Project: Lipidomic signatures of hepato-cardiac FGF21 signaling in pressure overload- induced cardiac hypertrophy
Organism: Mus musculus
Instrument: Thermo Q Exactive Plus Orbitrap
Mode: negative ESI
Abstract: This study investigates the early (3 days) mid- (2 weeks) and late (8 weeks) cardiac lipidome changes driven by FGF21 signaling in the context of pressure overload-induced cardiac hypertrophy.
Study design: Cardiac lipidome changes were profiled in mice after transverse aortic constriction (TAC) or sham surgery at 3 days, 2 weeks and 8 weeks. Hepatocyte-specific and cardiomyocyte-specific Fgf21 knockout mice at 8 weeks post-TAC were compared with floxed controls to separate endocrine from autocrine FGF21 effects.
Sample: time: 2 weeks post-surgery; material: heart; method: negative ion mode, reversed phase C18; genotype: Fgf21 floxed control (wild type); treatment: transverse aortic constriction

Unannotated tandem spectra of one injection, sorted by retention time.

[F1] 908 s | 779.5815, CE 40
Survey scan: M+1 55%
peakList <- data.frame(Mz = c(82.1170, 110.0734, 116.0893, 165.0001, 415.7827, 626.2001, 750.9059, 779.5806),
  rel = c(7, 6, 6, 9, 7, 7, 7, 100))

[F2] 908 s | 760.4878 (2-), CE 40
peakList <- data.frame(Mz = c(152.9945, 279.2325, 280.2368, 283.2430, 305.2484, 306.2531, 327.2338, 415.2274, 416.2323, 441.2411, 463.2279, 628.5305, 1204.4302, 1223.7106),
  rel = c(22, 100, 4, 6, 49, 4, 17, 26, 5, 5, 4, 5, 4, 3))

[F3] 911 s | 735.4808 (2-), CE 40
peakList <- data.frame(Mz = c(152.9947, 205.1940, 259.2425, 269.2438, 279.2325, 280.2357, 303.2324, 304.2360, 415.2272, 416.2279, 422.2165, 439.2250, 908.9370, 1352.0137),
  rel = c(19, 2, 2, 2, 100, 18, 18, 4, 16, 3, 2, 2, 2, 2))

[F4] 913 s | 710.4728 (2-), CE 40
peakList <- data.frame(Mz = c(152.9946, 253.2174, 254.2219, 279.2324, 280.2373, 328.5268, 381.0085, 389.2105, 415.2265, 416.2293, 1079.0184, 1141.7057, 1142.7173, 1165.2985),
  rel = c(19, 38, 7, 100, 18, 2, 2, 5, 19, 3, 3, 3, 3, 3))

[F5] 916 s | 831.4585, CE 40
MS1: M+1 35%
peakList <- data.frame(Mz = c(62.9988, 78.9575, 96.9681, 107.0219, 138.9566, 152.9948, 214.9513, 279.2327, 415.2277, 433.2363, 646.9102, 695.4681, 741.6641, 831.4611),
  rel = c(3, 87, 5, 3, 3, 47, 3, 100, 24, 5, 3, 15, 3, 55))

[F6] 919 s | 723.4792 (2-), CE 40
peakList <- data.frame(Mz = c(152.9947, 279.2327, 280.2360, 415.2266, 416.2298, 592.3653, 723.4847, 751.4953, 905.5026, 1167.7251, 1168.7247),
  rel = c(12, 100, 8, 17, 1, 2, 2, 2, 1, 5, 2))

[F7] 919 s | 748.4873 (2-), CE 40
peakList <- data.frame(Mz = c(152.9945, 279.2325, 280.2362, 281.2485, 282.2517, 283.2426, 327.2330, 328.2372, 329.2497, 415.2271, 416.2311, 417.2389, 1169.7633, 1218.7513),
  rel = c(29, 100, 21, 52, 8, 3, 10, 5, 5, 19, 7, 3, 3, 3))

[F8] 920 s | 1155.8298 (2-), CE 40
peakList <- data.frame(Mz = c(279.2329, 280.2363, 415.2263, 416.2299, 592.3664, 592.8673, 627.0707, 723.4809, 723.9809, 751.5077, 1167.7288, 1168.7310),
  rel = c(100, 14, 15, 3, 3, 3, 1, 10, 7, 2, 8, 4))

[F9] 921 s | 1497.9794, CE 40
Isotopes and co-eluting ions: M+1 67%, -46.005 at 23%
peakList <- data.frame(Mz = c(152.9947, 279.2323, 281.2484, 415.2267, 417.2422, 433.2364, 463.2258, 695.4673, 697.4833, 743.4682, 745.4835, 833.4756, 879.4597, 1497.9824),
  rel = c(47, 84, 23, 30, 6, 9, 4, 8, 36, 33, 7, 4, 4, 100))

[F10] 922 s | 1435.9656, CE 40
peakList <- data.frame(Mz = c(152.9947, 267.2333, 279.2326, 281.2503, 403.2276, 415.2263, 433.2350, 683.4675, 695.4680, 739.4944, 751.4982, 819.4669, 831.4589, 1435.9659),
  rel = c(50, 25, 91, 2, 6, 20, 6, 34, 37, 4, 3, 4, 4, 100))

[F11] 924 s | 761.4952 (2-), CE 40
peakList <- data.frame(Mz = c(152.9943, 279.2326, 280.2361, 283.2432, 285.3755, 307.2641, 327.2337, 415.2280, 443.2555, 602.6012, 764.2534, 1195.7546, 1294.7168, 1491.6898),
  rel = c(24, 100, 6, 6, 4, 57, 21, 27, 5, 4, 5, 8, 4, 5))

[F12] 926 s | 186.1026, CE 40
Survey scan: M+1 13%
peakList <- data.frame(Mz = c(87.9812, 99.9241, 110.8824, 145.0755, 158.8926, 170.0712, 186.1026),
  rel = c(5, 5, 5, 5, 6, 30, 100))

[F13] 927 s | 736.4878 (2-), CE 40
peakList <- data.frame(Mz = c(152.9951, 259.8088, 279.2327, 280.2374, 281.2478, 303.2325, 305.2484, 320.2871, 415.2263, 605.3718, 806.5093, 1081.2922, 1221.6143, 1338.4260),
  rel = c(22, 4, 100, 10, 16, 11, 19, 4, 21, 4, 4, 4, 4, 4))

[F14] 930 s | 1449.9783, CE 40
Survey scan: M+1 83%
peakList <- data.frame(Mz = c(152.9947, 279.2325, 280.2365, 281.2483, 415.2265, 417.2419, 433.2363, 695.4676, 697.4831, 751.4943, 753.5091, 831.4603, 833.4758, 1449.9819),
  rel = c(43, 95, 2, 19, 26, 3, 7, 37, 35, 3, 3, 4, 4, 100))

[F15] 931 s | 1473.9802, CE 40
peakList <- data.frame(Mz = c(152.9947, 279.2325, 280.2375, 281.2481, 303.2326, 305.2489, 415.2265, 417.2412, 433.2365, 695.4672, 697.4830, 719.4678, 721.4836, 1473.9811),
  rel = c(42, 75, 3, 15, 3, 5, 23, 3, 6, 15, 18, 17, 17, 100))

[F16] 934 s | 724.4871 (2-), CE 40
peakList <- data.frame(Mz = c(152.9947, 279.2324, 280.2361, 281.2484, 282.2519, 415.2265, 416.2301, 417.2432, 592.3657, 593.3743, 724.4910, 1167.7314, 1169.7415, 1170.7494),
  rel = c(17, 100, 8, 40, 3, 19, 2, 3, 1, 2, 2, 3, 4, 1))

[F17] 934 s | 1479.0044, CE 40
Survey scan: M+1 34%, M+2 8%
peakList <- data.frame(Mz = c(152.9947, 279.2327, 280.2361, 281.2393, 307.2639, 308.2677, 415.2266, 416.2304, 695.4682, 696.4724, 697.4745, 724.5022, 725.5062, 1479.0076),
  rel = c(39, 55, 36, 10, 8, 7, 14, 10, 7, 14, 13, 14, 13, 100))

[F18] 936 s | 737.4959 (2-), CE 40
peakList <- data.frame(Mz = c(152.9947, 279.2327, 280.2361, 281.2483, 282.2513, 305.2483, 307.2641, 308.2669, 415.2267, 416.2296, 443.2581, 1168.7278, 1195.7646, 1196.7684),
  rel = c(19, 100, 20, 6, 2, 4, 37, 7, 17, 5, 3, 2, 2, 3))

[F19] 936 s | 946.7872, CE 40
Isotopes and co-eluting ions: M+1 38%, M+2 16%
peakList <- data.frame(Mz = c(178.0632, 179.0201, 235.7983, 260.9936, 283.2450, 327.2327, 521.8677, 691.2299),
  rel = c(16, 13, 13, 12, 22, 100, 15, 14))

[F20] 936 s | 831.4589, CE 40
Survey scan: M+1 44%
peakList <- data.frame(Mz = c(78.9575, 106.0803, 152.9948, 200.7846, 234.1888, 236.1982, 279.2334, 337.1039, 375.9405, 415.2284, 511.5084, 695.4704, 712.1107, 831.4606),
  rel = c(100, 12, 36, 12, 11, 12, 93, 13, 10, 39, 13, 27, 15, 80))

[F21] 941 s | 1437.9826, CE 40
peakList <- data.frame(Mz = c(152.9947, 267.2332, 269.2488, 279.2326, 281.2482, 403.2269, 415.2270, 433.2357, 683.4664, 685.4822, 695.4680, 697.4822, 739.4984, 1437.9802),
  rel = c(43, 30, 4, 66, 19, 7, 16, 5, 17, 11, 14, 21, 3, 100))

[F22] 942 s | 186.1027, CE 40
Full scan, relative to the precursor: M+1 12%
peakList <- data.frame(Mz = c(116.9943, 125.0960, 145.0762, 170.0719, 186.1029),
  rel = c(5, 4, 6, 19, 100))

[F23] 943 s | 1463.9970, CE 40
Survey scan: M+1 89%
peakList <- data.frame(Mz = c(152.9947, 279.2327, 295.2635, 415.2265, 433.2374, 695.4672, 697.4816, 709.4862, 711.4991, 751.4932, 767.5266, 831.4612, 847.4961, 1463.9983),
  rel = c(41, 82, 14, 23, 7, 29, 4, 3, 30, 2, 3, 3, 3, 100))

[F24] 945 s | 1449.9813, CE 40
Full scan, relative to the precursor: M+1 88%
peakList <- data.frame(Mz = c(152.9947, 279.2326, 280.2360, 281.2483, 415.2266, 417.2410, 433.2366, 695.4674, 696.4720, 697.4827, 751.4944, 831.4609, 833.4763, 1449.9811),
  rel = c(42, 86, 4, 19, 23, 4, 6, 32, 4, 31, 3, 3, 3, 100))

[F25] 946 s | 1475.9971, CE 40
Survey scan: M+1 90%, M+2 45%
peakList <- data.frame(Mz = c(152.9947, 279.2325, 281.2482, 305.2480, 307.2636, 415.2266, 417.2405, 433.2363, 695.4674, 697.4833, 721.4833, 723.4985, 859.4952, 1475.9965),
  rel = c(39, 65, 14, 4, 8, 20, 3, 6, 19, 11, 12, 19, 3, 100))

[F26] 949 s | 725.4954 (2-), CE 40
peakList <- data.frame(Mz = c(152.9948, 279.2325, 280.2356, 281.2483, 282.2525, 415.2268, 416.2298, 417.2428, 593.3737, 594.3802, 725.5009, 753.5073, 1169.7417, 1170.7502),
  rel = c(23, 78, 8, 100, 9, 20, 2, 9, 3, 1, 4, 2, 6, 2))

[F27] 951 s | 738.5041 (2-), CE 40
peakList <- data.frame(Mz = c(152.9946, 279.2326, 280.2356, 281.2486, 282.2516, 307.2639, 308.2677, 309.2794, 415.2269, 416.2296, 417.2419, 443.2558, 1170.7561, 1195.7592),
  rel = c(24, 100, 18, 47, 11, 49, 10, 13, 24, 3, 4, 4, 4, 3))

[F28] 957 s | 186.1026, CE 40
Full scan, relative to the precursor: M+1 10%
peakList <- data.frame(Mz = c(50.0202, 90.8771, 101.0165, 116.9943, 125.0957, 145.0759, 170.0711, 186.1029),
  rel = c(3, 3, 3, 5, 4, 4, 16, 100))

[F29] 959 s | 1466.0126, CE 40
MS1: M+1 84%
peakList <- data.frame(Mz = c(152.9947, 279.2325, 281.2481, 295.2639, 415.2268, 417.2401, 431.2573, 433.2357, 697.4835, 711.4983, 713.5169, 753.5167, 833.4771, 1466.0135),
  rel = c(36, 60, 17, 15, 19, 3, 3, 5, 26, 27, 2, 3, 3, 100))

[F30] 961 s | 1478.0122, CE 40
peakList <- data.frame(Mz = c(152.9947, 279.2325, 280.2366, 281.2481, 307.2638, 309.2801, 415.2265, 417.2408, 433.2354, 695.4673, 697.4829, 723.4987, 725.5136, 1478.0128),
  rel = c(42, 70, 2, 13, 8, 8, 21, 2, 5, 16, 17, 17, 13, 100))
